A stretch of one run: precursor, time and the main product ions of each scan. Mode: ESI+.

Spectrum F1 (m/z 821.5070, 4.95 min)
81.0700/4; 148.1203/3; 161.1323/3; 173.1163/5; 193.1563/3; 261.2191/10; 279.2292/59; 280.2346/20; 297.2399/43; 298.2462/10; 315.2515/12; 333.2035/9; 333.2632/100; 334.2679/18; 335.2219/3; 355.2635/8; 356.2629/3; 373.2752/5

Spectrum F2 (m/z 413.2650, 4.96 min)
120.0784/4; 126.0899/4; 151.0736/5; 179.1077/5; 202.0886/4; 205.0385/4; 222.1224/4; 234.2007/5; 275.1994/5; 302.1302/4; 318.0885/5; 375.2382/5; 387.2066/5; 393.2832/5; 395.2938/5; 397.2213/5; 411.2598/18; 413.2625/100

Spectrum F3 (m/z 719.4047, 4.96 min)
137.0539/6; 167.1398/6; 185.1521/5; 199.1445/9; 213.1632/5; 245.1507/6; 247.1656/6; 315.1440/6; 320.1857/4; 355.2103/6; 355.2624/99; 356.2640/38; 373.2731/100; 374.2753/31; 391.2823/17; 392.3013/6; 396.2854/4; 525.3536/4

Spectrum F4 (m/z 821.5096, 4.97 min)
99.0810/5; 130.0872/7; 147.1148/6; 191.1482/6; 261.2209/10; 279.2309/53; 280.2351/12; 297.2404/38; 298.2443/12; 333.2101/10; 333.2631/100; 334.2682/25; 335.2693/5; 355.2611/27; 371.1994/6; 373.2687/20; 374.2758/9; 391.2829/10

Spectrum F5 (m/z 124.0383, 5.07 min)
90.9471/5; 124.0389/100

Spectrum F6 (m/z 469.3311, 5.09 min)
119.0844/94; 133.0996/93; 145.1010/90; 147.1173/67; 158.1154/63; 159.1185/52; 171.1170/60; 173.1309/99; 199.1494/53; 201.1677/40; 203.1435/55; 215.1755/46; 292.1234/49; 423.3244/75; 433.3215/59; 451.3221/100; 466.3237/42; 467.2213/51

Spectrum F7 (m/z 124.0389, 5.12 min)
106.0259/4; 124.0378/100

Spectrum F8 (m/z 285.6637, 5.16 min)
95.0843/16; 168.0811/14; 187.1049/14; 200.1128/14; 206.1158/23; 207.0692/14; 215.1169/53; 224.0936/15; 224.1238/100; 233.1290/62; 242.1338/47; 244.1323/12; 251.0940/13; 251.1400/35; 260.1440/94; 263.1515/37; 269.1508/13; 272.1559/72

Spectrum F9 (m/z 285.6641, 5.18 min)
119.0889/16; 178.0955/16; 185.0846/13; 206.1115/25; 215.1183/47; 224.1211/62; 226.1200/13; 233.1274/68; 242.1344/79; 245.1404/32; 251.1388/89; 251.1795/14; 254.1456/25; 260.1430/100; 263.1474/48; 269.1531/16; 272.1545/69; 274.1532/21

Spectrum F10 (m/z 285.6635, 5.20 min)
95.0883/10; 206.1108/23; 215.1203/17; 216.1263/14; 224.1222/100; 225.1297/15; 226.1124/16; 233.1270/58; 234.1301/10; 242.1338/13; 251.1169/12; 251.1414/54; 254.1440/10; 260.1457/37; 263.1509/34; 269.1526/15; 272.1545/26; 274.1482/17

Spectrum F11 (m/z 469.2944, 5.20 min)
159.1166/35; 355.2592/82; 410.2595/44; 410.7586/26; 411.2231/33; 419.2639/82; 428.2685/22; 429.2277/73; 430.2376/20; 437.2719/26; 446.2895/34; 446.7825/23; 447.2393/93; 448.2483/39; 457.7872/81; 458.2893/45; 465.2490/100; 467.3110/37

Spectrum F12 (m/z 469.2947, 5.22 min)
149.1344/26; 215.1812/21; 355.2641/40; 373.2687/23; 410.2552/47; 419.2602/61; 419.7659/39; 428.2656/22; 428.7675/24; 429.2306/59; 431.2716/34; 446.2795/41; 447.2379/88; 457.7867/34; 458.2875/28; 465.2518/77; 466.2538/27; 467.3169/100

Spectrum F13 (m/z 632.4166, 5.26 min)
147.1192/16; 159.1154/20; 207.1384/18; 283.1199/14; 345.1873/15; 355.2631/100; 373.2724/21; 425.2342/29; 431.2861/25; 445.2275/23; 447.2603/16; 465.2496/44; 605.8824/20; 612.4005/16; 614.4041/15; 629.3535/24; 630.4237/18; 632.4196/64

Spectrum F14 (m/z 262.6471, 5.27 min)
109.1055/18; 133.1005/14; 145.1064/19; 168.0922/16; 189.0837/13; 210.1091/16; 211.1525/12; 214.1146/28; 222.1082/13; 223.1147/35; 224.1175/20; 224.8442/16; 232.1196/50; 233.1247/24; 241.1265/100; 242.1569/13; 250.1348/46; 259.1337/16

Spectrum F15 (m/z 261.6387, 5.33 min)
140.1008/9; 143.0828/17; 171.1127/10; 182.1226/10; 184.0882/16; 186.1100/12; 187.1426/11; 191.0940/11; 205.1140/11; 223.1173/72; 232.1166/23; 234.7350/14; 241.1255/80; 241.8811/13; 246.1172/11; 250.1319/100; 253.1355/12; 259.1343/14

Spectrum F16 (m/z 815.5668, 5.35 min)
199.1502/11; 317.2269/12; 335.2358/23; 353.2473/86; 354.2498/32; 355.2619/86; 356.2660/16; 371.2554/72; 372.2599/20; 373.2727/100; 374.2780/18; 389.2670/56; 390.2715/15; 391.2818/24; 407.2775/65; 408.2815/14; 813.5593/12; 815.5665/16

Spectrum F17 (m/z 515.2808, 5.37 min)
119.0857/2; 135.0792/2; 159.1141/3; 187.1506/3; 207.1021/2; 243.1183/8; 295.1511/11; 355.2633/3; 453.2993/3; 455.3083/2; 483.3145/3; 496.3077/2; 499.3183/2; 501.3234/3; 512.3484/2; 513.2909/4; 513.3521/2; 515.2820/100

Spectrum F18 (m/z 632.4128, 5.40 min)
159.1188/3; 337.2566/3; 355.2566/13; 356.2665/4; 373.2723/5; 391.2861/5; 429.2303/13; 430.2332/5; 447.2413/36; 448.2443/6; 465.2570/3; 605.3953/5; 605.8948/4; 613.3303/3; 614.9033/4; 629.1979/3; 629.3501/5; 632.4155/100

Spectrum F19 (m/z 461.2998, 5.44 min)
79.0600/6; 128.1069/6; 208.0974/6; 274.1407/32; 276.1544/6; 329.1827/7; 337.1761/36; 361.2585/6; 375.2265/11; 377.2438/7; 393.2332/20; 405.2438/9; 441.2924/10; 446.3015/6; 459.2129/6; 459.2672/16; 459.3187/10; 461.2995/100

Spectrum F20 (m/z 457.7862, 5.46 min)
81.0675/57; 133.1006/54; 147.1142/82; 203.1792/54; 274.1358/70; 337.1775/86; 392.2429/51; 393.2083/72; 393.2451/70; 400.7303/55; 409.2332/72; 415.2864/61; 423.5213/55; 439.2867/67; 440.3306/50; 445.2036/63; 455.3070/100; 455.3571/57

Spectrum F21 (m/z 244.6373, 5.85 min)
81.0726/10; 135.0493/11; 137.0571/19; 139.0745/12; 141.0689/10; 155.0762/10; 170.0802/16; 177.0843/15; 181.0408/12; 190.0920/10; 191.1013/24; 193.1044/11; 194.1241/10; 206.1241/16; 224.1228/100; 233.0987/21; 233.1290/64; 242.1324/87

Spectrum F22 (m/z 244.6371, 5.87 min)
79.0567/16; 81.0696/16; 107.0896/13; 119.0939/11; 121.1022/21; 146.9646/13; 161.0666/18; 170.0788/11; 187.1079/12; 190.0963/12; 196.0971/16; 206.1101/16; 207.0441/11; 215.1231/30; 224.1244/63; 233.1287/86; 234.8570/13; 242.1326/100

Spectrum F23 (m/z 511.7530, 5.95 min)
121.9769/10; 161.1297/10; 173.1315/13; 256.2150/10; 261.0330/12; 279.0435/11; 335.0230/13; 425.0965/11; 439.3169/11; 447.2339/10; 481.0814/21; 491.7521/11; 494.2675/10; 500.2458/100; 500.7460/76; 501.2512/14; 502.2412/11; 509.3388/13

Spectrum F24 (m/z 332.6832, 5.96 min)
133.1005/26; 161.1329/23; 219.0625/23; 239.1206/24; 256.1342/24; 259.1244/22; 262.1402/43; 271.1438/100; 280.1499/94; 281.1491/29; 298.1535/30; 309.6660/94; 310.1682/31; 314.1727/23; 321.1755/96; 321.6804/74; 322.1775/29; 331.0800/31

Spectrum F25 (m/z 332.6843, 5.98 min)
163.1309/20; 197.1273/19; 215.1871/21; 256.1460/26; 262.1358/31; 262.3203/21; 271.1452/100; 280.1494/61; 291.1317/20; 294.1529/27; 309.6676/75; 310.1719/49; 310.6702/20; 319.1634/32; 321.1755/65; 322.1892/19; 331.1583/19; 331.1831/28

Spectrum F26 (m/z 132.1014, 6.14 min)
86.0974/96; 105.0677/5; 116.9915/6; 122.0176/11; 132.1027/100

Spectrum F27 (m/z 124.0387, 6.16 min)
96.0447/4; 124.0364/100

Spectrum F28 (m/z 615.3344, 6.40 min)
143.0866/3; 184.0638/3; 189.1082/4; 211.0919/4; 225.1076/5; 394.2826/4; 413.2123/8; 427.2228/3; 525.2815/7; 543.3029/7; 561.3091/6; 579.3149/8; 589.2939/9; 590.3187/4; 591.3091/4; 612.3441/5; 613.4315/4; 615.3342/100

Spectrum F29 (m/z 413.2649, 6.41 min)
84.0812/6; 109.0997/5; 134.0487/5; 143.1070/4; 170.1291/5; 199.1441/8; 247.0879/5; 270.1898/5; 270.8583/4; 271.2288/8; 289.2114/7; 353.1926/5; 375.2473/5; 395.3094/7; 396.3117/5; 397.3071/11; 411.2964/5; 413.2619/100

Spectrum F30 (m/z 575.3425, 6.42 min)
132.0655/27; 149.0982/36; 153.0893/26; 167.1064/66; 171.1021/26; 185.1145/88; 259.1154/25; 279.0309/26; 299.1461/31; 337.2032/58; 355.1992/38; 373.2197/100; 387.2383/41; 557.3219/29; 563.2631/86; 563.7615/82; 564.2578/38; 575.3430/28

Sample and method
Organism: Mus musculus
Instrument: maXis
Preparation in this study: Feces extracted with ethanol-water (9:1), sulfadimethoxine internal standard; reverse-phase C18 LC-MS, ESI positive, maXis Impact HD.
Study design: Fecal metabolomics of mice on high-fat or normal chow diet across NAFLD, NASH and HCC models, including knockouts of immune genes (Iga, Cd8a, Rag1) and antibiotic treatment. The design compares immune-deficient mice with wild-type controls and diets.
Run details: method: reverse phase C18, ESI positive, maXis Impact HD; health: no IgA; antibiotics: none; time: 2 months; material: feces; extract: ethanol-water (9:1); treatment: normal chow diet; genotype: Iga knockout; strain: C57Bl/6
Data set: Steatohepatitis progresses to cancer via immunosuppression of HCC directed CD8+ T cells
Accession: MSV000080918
